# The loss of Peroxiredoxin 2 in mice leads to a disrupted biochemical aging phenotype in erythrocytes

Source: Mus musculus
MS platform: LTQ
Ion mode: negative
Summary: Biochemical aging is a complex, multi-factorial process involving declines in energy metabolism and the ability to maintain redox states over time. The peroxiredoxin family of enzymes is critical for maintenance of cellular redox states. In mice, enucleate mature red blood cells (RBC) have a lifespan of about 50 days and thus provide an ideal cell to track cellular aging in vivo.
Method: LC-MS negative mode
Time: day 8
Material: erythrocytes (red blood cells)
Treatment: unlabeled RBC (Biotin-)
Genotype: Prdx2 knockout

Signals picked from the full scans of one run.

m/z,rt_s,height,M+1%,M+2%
222.4,7,2.0e3,-,-
245.0,10,1.4e3,-,-
244.4,14,2.0e3,-,-
280.4,17,2.1e3,-,-
327.0,19,1.4e3,-,-
316.5,26,1.4e3,-,-
195.0,30,5.5e3,-,-
295.1,30,1.9e3,-,-
194.1,32,2.0e3,-,-
796.6,32,3.3e3,22,-
805.2,32,3.1e3,28,8
324.9,32,2.1e3,25,-
120.3,33,3.4e3,-,-
796.0,33,2.0e3,-,-
604.8,33,1.5e3,-,-
287.0,33,3.7e3,-,-
275.0,34,4.9e3,-,-
456.7,34,4.6e3,-,-
432.9,34,2.7e3,-,-
380.1,34,2.2e3,-,-
450.8,34,1.4e4,-,-
522.0,34,5.9e3,-,-
167.1,34,5.8e3,-,-
422.1,34,5.0e3,-,-
376.9,34,4.9e3,20,-
309.0,34,4.4e3,-,-
426.1,34,3.1e3,22,-
716.4,34,1.8e3,-,-
371.0,34,1.7e3,-,-
286.2,34,1.7e3,-,-
261.2,35,5.4e3,-,-
483.0,35,3.9e3,-,-
579.1,35,2.4e3,-,-
628.5,35,2.1e3,-,-
296.6,35,1.5e3,-,-
340.1,35,1.5e3,-,-
338.1,35,5.6e3,-,-
436.8,35,5.1e3,-,-
247.1,35,2.1e3,-,-
380.7,36,5.9e3,-,-
